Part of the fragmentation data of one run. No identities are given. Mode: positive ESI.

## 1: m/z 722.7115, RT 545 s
strong (>30%): 423.3593 722.7075
medium (5-30%): 59.0632 603.5353 635.6481 687.6171 704.6884 705.6196
weak (<5%): 245.1908 646.6484

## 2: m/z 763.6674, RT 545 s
strong (>30%): 646.6479 763.6625
medium (5-30%): 59.0626 184.0735 278.2843 628.6404 664.6585
weak (<5%): 296.2938 616.6285 658.6494

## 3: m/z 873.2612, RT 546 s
strong (>30%): 873.2628
medium (5-30%): 59.0638 184.0733 195.0363 574.4740 867.7006 867.7352
weak (<5%): 575.4938 837.7125 855.7111

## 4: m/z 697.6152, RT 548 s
strong (>30%): 679.6775 697.6154
medium (5-30%): 397.3282 398.3322 424.3523 578.5198 634.6434 652.6591 661.6601 662.5966

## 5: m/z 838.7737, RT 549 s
strong (>30%): 549.4846
medium (5-30%): 521.4532 523.4685 547.4686 551.4973 575.5004 577.5138 803.7052 821.7166
weak (<5%): 567.4933

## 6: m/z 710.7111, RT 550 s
strong (>30%): 465.3940 493.4230 675.6061 710.7086
medium (5-30%): 59.0633 369.3503 411.3521 439.3751 467.4084 521.4556

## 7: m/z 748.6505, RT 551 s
strong (>30%): 649.6567 748.6411
medium (5-30%): 184.0730 394.4076 423.3560 449.3653 561.4820 713.6281 731.6362
weak (<5%): 517.4261

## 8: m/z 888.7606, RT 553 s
strong (>30%): 853.7202 888.7556
medium (5-30%): 573.4837 575.4998 589.4785 591.4952 601.5127 603.5304 617.5096 871.7296

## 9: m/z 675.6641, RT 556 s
strong (>30%): 360.3502 640.6216
medium (5-30%): 641.6887 642.0679 642.2824 642.4797 642.6678 658.6333 675.6580
weak (<5%): 638.5738

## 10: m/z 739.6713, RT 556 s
strong (>30%): 680.6183
medium (5-30%): 466.3896 467.3967 494.4250 495.4287 496.4331 521.4446 522.4462 640.6257 681.6196

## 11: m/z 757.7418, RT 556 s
strong (>30%): 100.1131 757.7386
medium (5-30%): 697.5851
weak (<5%): 55.0576 83.0870 184.0732 337.2406 338.2432 722.6069 755.3171

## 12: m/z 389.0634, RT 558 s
strong (>30%): 195.0363
medium (5-30%): 116.9684 371.0550 389.0651
weak (<5%): 134.9788 152.9887 329.0071

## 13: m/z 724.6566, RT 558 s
strong (>30%): 689.6312 724.6562
medium (5-30%): 339.2906 340.2940 341.2961 424.3861 425.3869 493.4226 507.4411 707.6419

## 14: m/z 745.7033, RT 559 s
strong (>30%): 551.6249 745.7017
medium (5-30%): 88.0768 550.6318
weak (<5%): 195.0362 354.4090 355.4111 604.5378 606.5418 743.3128

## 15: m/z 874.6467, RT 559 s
strong (>30%): 217.0177 680.6191 874.6522
medium (5-30%): 195.0361 563.4944 575.4800 839.7048 857.7153
weak (<5%): 577.4916 601.5007

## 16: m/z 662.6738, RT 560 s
strong (>30%): 662.6765
medium (5-30%): 296.3304 339.2915 644.6652
weak (<5%): 292.3004 293.3024 314.3404 363.2922 627.5538 645.5524

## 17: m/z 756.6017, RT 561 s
strong (>30%): 756.6035
medium (5-30%): 337.2409 696.5829
weak (<5%): 184.0730 264.2686 339.2848 383.3300 397.2935 502.4904 615.5282

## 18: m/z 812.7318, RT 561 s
strong (>30%): 184.0732 523.4705 551.5001
medium (5-30%): 521.4540 543.4390 545.4524 579.5297 627.5245 727.6176 795.6486

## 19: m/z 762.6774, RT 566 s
strong (>30%): 491.4075 493.4237 519.4387 521.4533 547.4704
medium (5-30%): 463.3764 465.3930 517.4240 545.4545 575.5004

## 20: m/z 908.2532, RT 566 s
strong (>30%): 908.2537
medium (5-30%): 59.0630 355.0654 429.0889 431.0864 577.5151 589.5142 590.5232 604.5325 872.7693

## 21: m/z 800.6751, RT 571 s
strong (>30%): 606.6512 782.7316
medium (5-30%): 262.2506 264.2688 500.4789 502.4935 531.4366 533.4559 545.4515 783.6733

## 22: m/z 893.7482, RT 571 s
strong (>30%): 575.5001 576.5037 603.5307 604.5341 858.7568
medium (5-30%): 577.5142 578.5201 594.5099 602.5189 876.7655

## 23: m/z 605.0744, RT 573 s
strong (>30%): 217.0177 411.0463
medium (5-30%): 605.0731
weak (<5%): 217.1103

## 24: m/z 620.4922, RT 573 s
strong (>30%): 195.0359 426.4622
medium (5-30%): 116.9688 606.6544 620.4963
weak (<5%): 134.9801 338.3761 537.2651 555.2645 603.5390

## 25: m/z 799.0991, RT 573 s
strong (>30%): 217.0176 411.0452 605.0719
medium (5-30%): 799.1006
weak (<5%): 227.0518 393.0318 587.0626 781.0872

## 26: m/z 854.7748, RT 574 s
strong (>30%): 549.4833 563.4977 565.5144
medium (5-30%): 535.4664 551.5012 580.5029 581.5020 769.6287 819.7368 837.7430

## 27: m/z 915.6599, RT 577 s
strong (>30%): 195.0354 592.4995 615.4922 616.4966 880.7452 898.7514
medium (5-30%): 578.5163 591.4968 604.5325 628.5341

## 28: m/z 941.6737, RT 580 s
strong (>30%): 195.0361 941.6683
medium (5-30%): 603.5314 604.5349 617.5141 618.5182 641.5103 642.5084 906.7600 924.7710

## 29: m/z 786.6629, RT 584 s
strong (>30%): 184.0729 195.0360 592.6350
medium (5-30%): 547.4713
weak (<5%): 116.9681 311.2559 504.3482 757.6209

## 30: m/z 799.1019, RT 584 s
strong (>30%): 217.0186 411.0455 605.0695
medium (5-30%): 799.1002
weak (<5%): 393.0353 519.4413 521.4577 547.4731 575.5087 587.0607

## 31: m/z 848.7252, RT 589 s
strong (>30%): 100.1130
medium (5-30%): 83.0867 535.4709 537.4794 549.4865 551.4977 563.5027 594.4598 831.7917 846.0344

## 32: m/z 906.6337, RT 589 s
strong (>30%): 577.5153 591.5321 607.5270 633.5426 821.6574
medium (5-30%): 603.5332 605.5257 619.5257 889.7814 906.6330

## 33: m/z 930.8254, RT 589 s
strong (>30%): 603.5294 631.5242 848.6774 913.7772
medium (5-30%): 589.5139 591.5325 605.5127 607.5219 772.6460 895.7683

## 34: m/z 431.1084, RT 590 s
strong (>30%): 195.0359 237.0839
medium (5-30%): 116.9680 431.1125
weak (<5%): 134.9785 152.9905

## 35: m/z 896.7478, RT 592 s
strong (>30%): 896.7499
medium (5-30%): 577.5128 579.5289 605.5435 879.7905
weak (<5%): 549.4822 578.5216 606.5491 607.5543 861.7788

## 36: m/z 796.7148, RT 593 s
strong (>30%): 796.7159
medium (5-30%): 495.4302 496.4348 522.4548 523.4599 524.4648 525.4649 550.4797 551.4875 552.4954

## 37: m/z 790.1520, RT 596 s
strong (>30%): 184.0729 519.4349 521.4535 547.4686
medium (5-30%): 185.0750 490.4879 517.4155 523.4734 549.4820 649.5029

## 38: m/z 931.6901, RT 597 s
strong (>30%): 195.0357 586.4871 849.6837
medium (5-30%): 519.4359 547.4648 575.4941 585.4796 622.4855 632.5239 914.7350

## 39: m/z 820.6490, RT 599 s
strong (>30%): 521.4467 522.4565 547.4663 548.4709 549.4739 576.5035 577.5063
medium (5-30%): 520.4404 523.4598 575.4938

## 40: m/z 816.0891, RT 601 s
strong (>30%): 184.0724 516.5106
medium (5-30%): 195.0335 311.2566 339.2915 340.2880 547.4657 575.4910 576.4920 621.6716

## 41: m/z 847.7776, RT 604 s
strong (>30%): 547.4634 548.4695 549.4777 550.4824 574.4870 575.4925 576.4993 577.5084 578.5104 830.7221

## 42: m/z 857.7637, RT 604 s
strong (>30%): 533.4554 534.4564 547.4693 548.4728 560.4700 562.4855 586.4857 587.4967 588.5034 840.7102

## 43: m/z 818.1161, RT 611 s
strong (>30%): 547.4730 549.4844 575.5073
medium (5-30%): 313.2840 508.5772 519.4412 545.4625 551.5087 575.4724 760.5779

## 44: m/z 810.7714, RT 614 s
strong (>30%): 510.4561 511.4603 536.4717 537.4767 538.4863 539.4905 550.4879 551.4912 564.5032 565.5065

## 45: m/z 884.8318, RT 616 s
strong (>30%): 561.4846 575.4992 585.4847 613.5159 867.7375
medium (5-30%): 339.2893 563.4999 587.4985 589.5153 599.4997

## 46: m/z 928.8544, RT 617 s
strong (>30%): 100.1134
medium (5-30%): 83.0874 893.8463
weak (<5%): 646.4852 672.4971 911.8510 925.7590 925.8306

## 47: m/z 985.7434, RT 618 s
strong (>30%): 195.0353 985.7338
medium (5-30%): 903.7355
weak (<5%): 116.9680 640.5348 839.7065 851.6892 868.8224 879.7238 880.8608

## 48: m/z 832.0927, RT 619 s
strong (>30%): 523.4694 551.5021
medium (5-30%): 239.2422 495.4331 549.4672 561.4869 563.4912 575.4985 577.5051 589.5298

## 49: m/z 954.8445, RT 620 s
strong (>30%): 100.1135
medium (5-30%): 83.0875 672.5006 760.5641 951.7906
weak (<5%): 604.5291 671.4940 937.8775 951.6530 951.7230

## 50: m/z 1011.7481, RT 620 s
strong (>30%): 195.0360 1011.7429
medium (5-30%): 116.9694 853.7151 929.7460
weak (<5%): 134.9771 624.5845 865.7377 905.7206 953.7466

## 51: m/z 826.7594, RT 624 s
strong (>30%): 826.7595
medium (5-30%): 525.4742 526.4786 550.4872 551.4906 552.4930 553.5000 554.5095 555.5132 580.5236

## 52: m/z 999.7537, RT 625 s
strong (>30%): 195.0353 999.7496
medium (5-30%): 116.9672
weak (<5%): 100.1121 575.4964 653.5449 853.7192 894.8448 939.7375 982.8000

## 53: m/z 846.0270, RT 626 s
strong (>30%): 547.4656 563.4969 575.5017 576.5001 577.5154 591.5296 603.5248
medium (5-30%): 184.0742 573.4849 574.4871

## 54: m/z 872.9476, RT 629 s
strong (>30%): 549.4849 573.4854 575.5020 601.5153 603.5308
medium (5-30%): 313.2737 551.5056 577.5131 599.4993 855.7374

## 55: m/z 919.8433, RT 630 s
strong (>30%): 614.8914 919.8348
medium (5-30%): 100.1132 613.8849 615.8964
weak (<5%): 88.0771 101.1184 611.8896 612.8806 916.8524

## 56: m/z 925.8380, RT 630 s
strong (>30%): 601.5151 602.5190 908.7725
medium (5-30%): 313.2724 578.5166 603.5308 604.5337 626.5197 628.5330 652.5323

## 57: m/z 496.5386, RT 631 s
strong (>30%): 300.3246 338.3781 496.5393
medium (5-30%): 328.3654 408.4529
weak (<5%): 195.0263 282.3166 283.1780 296.3260 384.4150

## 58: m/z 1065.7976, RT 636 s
strong (>30%): 195.0360 1065.7968
medium (5-30%): 881.7617 907.7681
weak (<5%): 116.9671 578.5323 851.7682 871.7035 876.7922 877.8142

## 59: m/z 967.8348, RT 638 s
strong (>30%): 967.8371
medium (5-30%): 59.0630 882.7520
weak (<5%): 603.5360 629.5394 653.5479 907.7426 907.7657 909.7786 950.8228

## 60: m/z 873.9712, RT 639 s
strong (>30%): 576.5095 591.5255 602.5141 603.5345 856.7878
medium (5-30%): 184.0724 339.2868 575.4933 604.5214 604.5384

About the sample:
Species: Homo sapiens
Strain: Huh-7
Method: positive mode QTOF
Material: cultured liver cells
Project: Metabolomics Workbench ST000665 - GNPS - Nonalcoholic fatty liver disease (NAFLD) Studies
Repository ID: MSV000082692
